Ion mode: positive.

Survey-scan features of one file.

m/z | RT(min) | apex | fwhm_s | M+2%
111.522 | 10.73 | 2.2e1 | 11 | -
113.014 | 10.73 | 1.9e1 | 8 | -
153.127 | 10.73 | 1.0e1 | 12 | -
101.445 | 10.73 | 5.1e0 | 7 | -
124.959 | 10.75 | 1.4e1 | 9 | -
126.966 | 10.75 | 9.4e0 | 9 | -
436.749 | 10.75 | 6.1e0 | 9 | -
108.906 | 10.76 | 1.0e1 | 20 | -
282.222 | 10.76 | 6.1e0 | 8 | -
181.926 | 10.78 | 1.6e1 | 13 | -
185.986 | 10.78 | 1.6e1 | 29 | -
187.978 | 10.78 | 1.0e1 | 7 | -
181.921 | 10.80 | 2.0e1 | 11 | -
130.967 | 10.80 | 1.8e1 | 45 | -
128.949 | 10.80 | 1.6e1 | 16 | -
186.925 | 10.80 | 1.5e1 | 12 | -
100.326 | 10.80 | 8.1e0 | 19 | -
109.968 | 10.81 | 1.6e1 | 20 | -
250.862 | 10.83 | 1.9e1 | 19 | -
108.962 | 10.83 | 1.2e1 | 12 | -
128.031 | 10.83 | 1.1e1 | 13 | -
102.094 | 10.85 | 9.9e0 | 9 | -
201.003 | 10.87 | 8.3e0 | 10 | -
299.083 | 10.87 | 8.0e0 | 8 | -
100.552 | 10.87 | 5.7e0 | 9 | -
158.002 | 10.90 | 1.5e1 | 39 | -
100.805 | 10.90 | 3.0e0 | 9 | -
153.123 | 10.92 | 1.4e1 | 13 | -
118.956 | 10.92 | 1.3e1 | 12 | -
165.983 | 10.92 | 8.1e0 | 10 | -
189.926 | 10.93 | 1.5e1 | 26 | -
179.065 | 10.93 | 5.1e0 | 5 | -
183.926 | 10.95 | 1.1e1 | 16 | -
101.094 | 10.95 | 1.0e1 | 6 | -
101.167 | 10.95 | 4.7e0 | 11 | -
100.132 | 10.97 | 9.1e0 | 8 | -
172.983 | 10.97 | 9.1e0 | 14 | -
287.850 | 10.97 | 5.1e0 | 8 | -
118.960 | 11.00 | 9.1e0 | 13 | -
184.924 | 11.04 | 2.2e1 | 41 | -
